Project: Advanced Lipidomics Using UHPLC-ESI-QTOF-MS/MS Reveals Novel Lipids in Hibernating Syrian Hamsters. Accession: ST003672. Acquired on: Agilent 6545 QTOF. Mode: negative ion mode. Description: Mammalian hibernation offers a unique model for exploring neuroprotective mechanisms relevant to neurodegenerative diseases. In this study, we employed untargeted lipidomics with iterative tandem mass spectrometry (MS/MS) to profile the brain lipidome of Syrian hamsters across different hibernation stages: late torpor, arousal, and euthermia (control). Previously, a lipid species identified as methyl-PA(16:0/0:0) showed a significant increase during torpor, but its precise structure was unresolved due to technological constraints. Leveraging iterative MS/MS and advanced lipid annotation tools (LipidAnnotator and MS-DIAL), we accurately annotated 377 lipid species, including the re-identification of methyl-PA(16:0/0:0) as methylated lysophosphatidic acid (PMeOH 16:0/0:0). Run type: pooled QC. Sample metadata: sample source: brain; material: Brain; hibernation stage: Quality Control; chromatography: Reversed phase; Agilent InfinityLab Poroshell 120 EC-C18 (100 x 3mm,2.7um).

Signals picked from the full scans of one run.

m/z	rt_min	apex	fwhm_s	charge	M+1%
897.591	11.78	2.9e3	3	1	60
918.537	11.78	2.1e3	3	1	56
925.625	11.78	1.5e3	2	-	-
968.698	11.78	1.1e3	2	-	-
808.665	11.79	2.1e3	3	1	58
922.651	11.79	1.5e3	6	-	-
751.569	11.79	1.1e3	7	-	-
866.576	11.79	1.1e3	2	-	-
157.122	11.79	1.0e3	25	-	-
970.718	11.80	3.5e3	3	1	60
667.562	11.80	3.4e3	3	1	41
784.547	11.80	2.5e3	2	1	53
829.584	11.80	1.5e3	10	-	-
640.546	11.80	1.4e3	2	-	-
858.603	11.80	1.2e3	2	-	-
633.364	11.80	1.2e3	8	-	-
806.988	11.80	9.4e2	5	-	-
703.508	11.81	6.1e3	2	1	43
822.619	11.81	4.0e3	2	-	-
1056.571	11.81	3.9e3	2	1	51
134.893	11.81	1.4e3	4	-	-
132.922	11.81	1.2e3	16	-	-
849.641	11.82	6.2e3	2	1	57
875.656	11.82	4.7e3	2	-	-
856.642	11.82	4.5e3	2	-	-
813.537	11.82	3.4e3	2	1	49
439.378	11.82	3.2e3	32	1	34
786.518	11.82	2.6e3	2	-	-
699.478	11.82	2.5e3	23	-	-
758.571	11.82	2.4e3	2	1	45
954.686	11.82	1.7e3	2	-	-
788.520	11.82	1.3e3	2	-	-
682.534	11.82	1.2e3	12	-	-
713.432	11.82	9.0e2	6	-	-
171.138	11.82	8.0e2	4	-	-
398.334	11.82	7.4e2	3	-	-
806.624	11.83	2.9e3	5	-	-
1458.125	11.83	2.6e3	2	1	88
1506.123	11.83	2.2e3	2	1	72
789.613	11.83	1.6e3	2	-	-
722.634	11.83	1.4e3	5	-	-
653.498	11.83	1.3e3	15	-	-
840.563	11.83	1.2e3	9	-	-
327.231	11.83	1.1e3	2	-	-
309.221	11.83	1.1e3	2	-	-
1484.141	11.83	3.4e3	3	1	99
1578.224	11.83	1.3e3	2	-	-
910.677	11.84	5.9e3	3	1	52
870.662	11.84	3.6e3	3	-	-
1510.155	11.84	2.7e3	4	1	79
1636.229	11.84	2.2e3	3	1	93
838.621	11.84	2.1e3	3	-	-
1124.834	11.84	2.1e3	3	-	-
952.722	11.84	1.8e3	4	1	73
1144.899	11.84	1.6e3	3	1	91
1110.822	11.84	1.6e3	2	1	59
929.675	11.84	8.2e2	2	-	-
882.616	11.84	8.2e2	3	-	-
924.690	11.85	6.1e3	4	1	51
1150.852	11.85	5.5e3	3	1	81
1116.868	11.85	5.5e3	3	1	67
1080.901	11.85	5.2e3	3	1	68
1136.837	11.85	5.0e3	3	1	76
930.596	11.85	3.8e3	3	1	60
1164.868	11.85	3.7e3	3	1	79
1130.883	11.85	3.6e3	3	1	83
1672.310	11.85	3.0e3	3	1	108
1604.242	11.85	2.4e3	3	1	108
1662.246	11.85	2.4e3	3	1	92
982.655	11.85	2.3e3	4	1	50
898.674	11.85	2.0e3	3	1	48
1646.295	11.85	1.8e3	2	1	99
1103.732	11.85	1.8e3	2	1	80
1076.836	11.85	1.8e3	3	1	76
916.671	11.85	1.8e3	3	-	-
930.686	11.85	1.7e3	3	1	48
815.624	11.85	1.7e3	3	-	-
1598.297	11.85	1.7e3	2	-	-
964.673	11.85	1.7e3	3	-	-
1090.846	11.85	1.6e3	3	-	-
1054.885	11.85	1.6e3	2	-	-
914.688	11.85	1.5e3	3	1	57
1122.820	11.85	1.4e3	2	1	79
923.691	11.85	1.3e3	3	-	-
866.617	11.85	1.0e3	2	-	-
1603.228	11.85	8.0e2	2	-	-
956.703	11.86	3.1e3	4	1	60
921.647	11.86	1.3e3	3	-	-
880.572	11.86	1.2e3	3	-	-
610.576	11.87	2.9e3	4	1	41
709.561	11.87	2.7e3	8	-	-
640.585	11.87	2.3e3	4	1	59
1129.747	11.87	1.7e3	2	-	-
879.619	11.87	1.6e3	2	-	-
1532.137	11.87	1.1e3	3	1	115
1130.691	11.87	1.1e3	2	-	-
305.214	11.88	5.9e3	383	1	22
904.591	11.88	3.8e3	5	1	50
1022.671	11.88	3.2e3	5	1	66
389.290	11.88	2.3e3	5	-	-
962.651	11.88	2.1e3	5	1	62
905.636	11.88	2.0e3	4	-	-
943.644	11.88	1.6e3	8	1	79
253.216	11.88	1.1e3	63	-	-
325.149	11.88	8.2e2	3	-	-
1070.669	11.88	6.3e3	3	1	56
918.670	11.88	2.9e3	3	1	51
319.230	11.88	2.7e3	231	-	-
415.306	11.88	2.3e3	4	-	-
1152.672	11.88	2.0e3	2	-	-
812.534	11.88	1.9e3	5	-	-
696.612	11.88	1.8e3	3	-	-
1044.654	11.88	1.7e3	4	1	50
278.186	11.88	1.5e3	88	-	-
635.524	11.88	1.5e3	6	-	-
915.649	11.88	1.4e3	4	-	-
813.575	11.88	1.2e3	2	-	-
611.364	11.88	9.9e2	7	-	-
850.674	11.89	5.8e3	4	1	60
856.686	11.89	5.1e3	3	1	53
1000.583	11.89	4.8e3	3	1	60
927.801	11.89	3.3e3	3	1	59
856.605	11.89	3.2e3	16	-	-
691.550	11.89	2.6e3	3	1	49
843.596	11.89	2.4e3	13	-	-
839.556	11.89	2.2e3	7	-	-
663.529	11.89	2.0e3	3	-	-
830.672	11.89	1.9e3	3	1	60
1082.586	11.89	1.8e3	2	-	-
740.639	11.89	1.6e3	3	-	-
423.297	11.89	1.6e3	79	-	-
711.435	11.89	1.3e3	13	-	-
132.922	11.89	1.0e3	2	-	-
523.330	11.90	5.2e3	15	1	39
419.300	11.90	4.5e3	25	1	37
899.771	11.90	4.4e3	3	1	53
675.541	11.90	3.6e3	5	1	51
437.290	11.90	3.4e3	3	-	-
724.518	11.90	3.3e3	2	-	-
752.550	11.90	3.2e3	3	1	69
689.538	11.90	3.0e3	2	1	48
519.368	11.90	2.2e3	15	1	41
648.286	11.90	1.7e3	2	-	-
583.387	11.90	1.4e3	20	-	-
803.642	11.90	1.4e3	4	1	70
796.666	11.90	1.3e3	2	-	-
972.733	11.90	1.2e3	2	-	-
848.807	11.91	5.2e3	3	1	67
676.598	11.91	4.1e3	3	1	47
638.574	11.91	2.9e3	3	-	-
593.408	11.91	1.9e3	12	-	-
697.541	11.91	1.9e3	4	-	-
809.584	11.91	1.2e3	15	-	-
750.538	11.91	1.1e3	3	-	-
483.312	11.91	9.6e2	5	-	-
732.576	11.92	4.9e3	6	1	52
1564.248	11.92	4.6e3	2	1	92
618.582	11.92	4.3e3	5	1	61
890.591	11.92	2.4e3	4	1	54
509.352	11.92	2.4e3	26	-	-
639.568	11.92	1.7e3	14	-	-
771.456	11.92	1.6e3	19	-	-
1148.872	11.92	1.5e3	2	-	-
874.822	11.92	1.4e3	2	-	-
1006.676	11.92	1.4e3	2	-	-
877.695	11.92	9.5e2	2	-	-
865.576	11.92	9.1e2	3	-	-
1618.339	11.93	6.0e3	2	1	114
1092.937	11.93	5.6e3	3	1	71
892.693	11.93	5.4e3	4	1	64
1054.674	11.93	5.1e3	3	1	76
972.671	11.93	4.4e3	3	1	56
1064.906	11.93	4.4e3	3	1	70
636.592	11.93	3.4e3	4	1	58
896.644	11.93	2.8e3	3	1	54
1086.857	11.93	2.3e3	3	1	71
1100.873	11.93	2.3e3	2	1	75
792.589	11.93	2.0e3	6	-	-
1134.857	11.93	2.0e3	2	1	77
854.669	11.93	2.0e3	2	-	-
1590.263	11.93	1.9e3	2	1	115
1114.696	11.93	1.9e3	2	-	-
1120.841	11.93	1.7e3	2	1	77
1114.888	11.93	1.4e3	2	1	93
223.081	11.93	1.2e3	10	-	-
1117.698	11.93	3.2e3	4	1	67
927.674	11.93	2.8e3	3	1	49
769.621	11.93	2.5e3	2	-	-
655.507	11.93	2.1e3	3	-	-
751.607	11.93	1.9e3	29	-	-
1136.677	11.93	1.9e3	2	1	59
929.650	11.93	1.7e3	2	-	-
928.644	11.93	1.5e3	2	-	-
212.063	11.93	1.5e3	13	-	-
533.387	11.93	1.1e3	6	-	-
339.325	11.94	6.0e3	34	1	27
661.539	11.94	3.5e3	8	1	47
625.563	11.94	1.7e3	7	-	-
613.360	11.94	1.6e3	35	-	-
1199.700	11.94	1.5e3	2	-	-
975.677	11.94	1.2e3	2	-	-
553.498	11.95	4.9e3	3	1	48
695.629	11.95	4.0e3	4	1	49
1012.647	11.95	1.2e3	4	-	-
854.588	11.96	4.4e3	4	1	59
930.642	11.96	2.8e3	6	1	64
684.611	11.96	2.6e3	3	-	-
667.514	11.96	2.3e3	24	1	49
699.576	11.96	2.1e3	4	-	-
1110.947	11.96	2.0e3	2	-	-
831.595	11.96	1.9e3	20	-	-
696.549	11.96	1.8e3	14	-	-
1050.703	11.97	6.2e3	3	1	59
882.664	11.97	6.0e3	3	1	60
1024.688	11.97	5.2e3	3	1	61
710.628	11.97	4.5e3	3	1	54
765.623	11.97	4.1e3	5	1	64
986.659	11.97	3.5e3	3	1	56
990.682	11.97	3.4e3	3	1	60
1072.685	11.97	3.3e3	3	1	54
960.641	11.97	2.7e3	3	1	62
1000.736	11.97	2.7e3	2	1	74
1046.670	11.97	2.5e3	3	1	77
964.667	11.97	2.4e3	2	-	-
509.456	11.97	2.4e3	25	-	-
928.868	11.97	2.0e3	2	1	70
959.636	11.97	1.9e3	3	-	-
1084.930	11.97	1.8e3	2	1	64
900.837	11.97	1.8e3	2	-	-
936.590	11.97	1.8e3	3	-	-
906.593	11.97	1.5e3	3	-	-
902.852	11.97	1.4e3	4	-	-
945.659	11.97	1.2e3	3	-	-
958.720	11.97	1.2e3	2	-	-
453.393	11.98	3.8e3	32	-	-
467.409	11.98	3.4e3	13	-	-
824.579	11.98	2.9e3	4	1	53
920.680	11.98	2.6e3	3	1	57
857.603	11.98	2.6e3	3	-	-
962.608	11.98	2.3e3	3	-	-
776.551	11.98	1.5e3	3	1	74
1118.883	11.98	1.4e3	2	-	-
1034.756	11.98	1.2e3	2	-	-
213.185	11.98	8.5e2	8	-	-
981.704	11.98	4.2e3	2	-	-
976.668	11.98	3.9e3	3	1	52
1052.767	11.98	3.8e3	3	1	81
1038.662	11.98	3.7e3	5	1	73
972.646	11.98	3.5e3	2	1	82
883.611	11.98	2.8e3	3	1	67
932.609	11.98	2.7e3	4	1	73
945.610	11.98	2.1e3	3	-	-
1104.869	11.98	2.0e3	3	1	70
1062.703	11.98	1.9e3	2	-	-
673.540	11.98	1.9e3	4	-	-
537.487	11.98	1.8e3	28	-	-
1120.664	11.98	1.5e3	5	1	63
912.696	11.98	1.4e3	3	-	-
853.642	11.98	1.1e3	3	-	-
805.595	11.99	5.8e3	3	-	-
422.298	11.99	4.6e3	171	-	-
353.341	11.99	4.4e3	35	1	32
1058.672	11.99	3.6e3	3	1	59
695.545	11.99	3.4e3	21	-	-
830.587	11.99	3.3e3	63	-	-
495.441	11.99	2.5e3	22	-	-
641.535	11.99	1.9e3	5	-	-
1064.675	11.99	1.8e3	3	1	55
1140.674	11.99	1.3e3	2	-	-
911.647	11.99	1.3e3	4	-	-
823.601	11.99	1.2e3	4	-	-
810.582	11.99	1.1e3	4	-	-
727.567	11.99	1.0e3	4	-	-
852.691	12.00	4.8e3	3	1	48
855.655	12.00	4.0e3	4	1	63
982.673	12.00	4.0e3	6	1	57
599.344	12.00	2.7e3	35	1	52
493.337	12.00	1.8e3	97	-	-
482.428	12.00	1.5e3	20	-	-
433.317	12.00	9.9e2	9	-	-
621.472	12.01	5.8e3	23	1	50
970.615	12.01	3.6e3	3	1	57
824.614	12.01	3.3e3	5	1	50
976.733	12.01	2.2e3	2	-	-
797.563	12.01	1.4e3	45	-	-
657.577	12.02	6.0e3	3	1	48
942.634	12.02	5.7e3	2	1	63
656.572	12.02	2.1e3	4	-	-
630.558	12.02	1.9e3	3	-	-
910.711	12.02	1.8e3	2	-	-
1094.953	12.02	1.7e3	2	-	-
713.432	12.02	1.6e3	24	-	-
212.063	12.02	1.3e3	2	-	-
519.346	12.02	1.3e3	2	-	-
454.397	12.02	1.1e3	28	-	-
1056.691	12.03	4.2e3	3	1	58
892.603	12.03	3.6e3	6	1	57
898.663	12.03	3.4e3	4	-	-
681.528	12.03	3.2e3	8	-	-
734.592	12.03	2.3e3	3	-	-
894.710	12.03	2.3e3	2	-	-
974.686	12.03	2.3e3	3	1	55
684.597	12.03	2.2e3	5	-	-
1138.693	12.03	2.0e3	2	-	-
1008.693	12.03	1.9e3	3	-	-
1116.711	12.03	1.7e3	2	-	-
864.579	12.03	1.4e3	3	-	-
1028.767	12.03	6.0e3	3	1	57
337.234	12.03	4.0e3	365	-	-
738.594	12.03	1.5e3	24	-	-
754.654	12.03	1.5e3	3	-	-
687.513	12.04	3.6e3	3	1	55
866.588	12.04	3.1e3	7	-	-
605.477	12.04	2.5e3	23	-	-
984.740	12.04	2.3e3	4	1	67
936.675	12.04	1.9e3	3	-	-
978.751	12.04	1.5e3	3	1	90
907.658	12.04	1.1e3	3	-	-
501.269	12.04	1.1e3	5	-	-
393.170	12.04	9.7e2	4	-	-
579.515	12.05	6.2e3	2	1	41
832.641	12.05	6.2e3	3	1	49
746.591	12.05	6.1e3	3	1	51
1010.756	12.05	5.4e3	3	1	65
796.666	12.05	5.1e3	3	1	51
727.619	12.05	4.9e3	3	1	52
481.425	12.05	3.8e3	36	-	-
701.602	12.05	3.7e3	3	1	48
700.596	12.05	3.3e3	3	-	-
287.993	12.05	3.2e3	240	-	-
964.705	12.05	3.1e3	3	1	64
632.597	12.05	2.8e3	4	1	43
720.578	12.05	2.5e3	4	1	55
821.592	12.05	2.4e3	3	-	-
938.689	12.05	2.2e3	2	-	-
664.622	12.05	2.2e3	3	-	-
693.479	12.05	1.9e3	55	-	-
910.656	12.05	1.8e3	6	1	60
674.581	12.05	1.6e3	2	-	-
638.606	12.05	1.5e3	2	-	-
693.565	12.05	1.4e3	6	-	-
794.604	12.05	1.4e3	4	-	-
998.747	12.05	1.4e3	3	-	-
468.413	12.05	1.2e3	31	-	-
388.028	12.05	1.1e3	3	-	-
606.582	12.05	1.1e3	2	-	-
1037.711	12.06	5.6e3	3	1	55
722.629	12.06	4.6e3	3	1	59
725.604	12.06	3.4e3	3	1	57
699.588	12.06	3.3e3	3	-	-
642.558	12.06	3.3e3	3	1	45
1036.771	12.06	3.2e3	4	1	75
698.587	12.06	3.0e3	3	-	-
1119.714	12.06	2.8e3	3	1	63
636.592	12.06	2.6e3	3	1	62
752.605	12.06	1.8e3	6	-	-
523.472	12.06	1.7e3	42	-	-
447.269	12.06	1.7e3	10	-	-
551.027	12.06	1.6e3	4	-	-
143.990	12.06	1.4e3	4	-	-
1201.716	12.06	1.3e3	2	-	-
555.347	12.06	1.1e3	4	-	-
878.589	12.06	1.1e3	6	-	-
456.280	12.06	1.0e3	3	-	-
345.014	12.06	9.1e2	2	-	-
365.266	12.07	4.7e3	364	-	-
593.019	12.07	4.0e3	5	-	-
709.608	12.07	3.8e3	4	-	-
897.669	12.07	2.7e3	3	-	-
682.590	12.07	2.5e3	2	-	-
709.564	12.07	2.5e3	8	1	49
1024.758	12.07	2.2e3	3	1	55
891.712	12.07	2.0e3	2	-	-
331.263	12.07	2.0e3	3	-	-
593.550	12.07	1.6e3	32	-	-
948.592	12.07	1.5e3	6	-	-
359.030	12.07	1.5e3	4	-	-
672.572	12.07	1.5e3	2	-	-
799.013	12.07	1.5e3	3	-	-
205.159	12.07	1.3e3	31	-	-
974.606	12.07	1.1e3	5	-	-
761.609	12.07	1.0e3	2	-	-
595.540	12.08	4.2e3	23	-	-
753.566	12.08	1.2e3	4	-	-
524.367	12.08	1.1e3	7	-	-
477.466	12.08	1.1e3	2	-	-
840.691	12.08	3.8e3	6	1	58
957.710	12.08	2.3e3	5	-	-
707.538	12.08	2.1e3	3	-	-
288.029	12.08	1.6e3	21	-	-
900.711	12.08	1.4e3	5	-	-
929.680	12.08	1.3e3	3	-	-
625.571	12.08	9.2e2	9	-	-
368.360	12.09	4.5e3	19	-	-
1084.601	12.09	3.8e3	4	1	57
994.716	12.09	2.3e3	3	1	71
1166.604	12.09	2.0e3	5	1	56
960.740	12.09	1.9e3	2	1	67
650.301	12.09	1.8e3	5	-	-
894.616	12.09	1.6e3	6	-	-
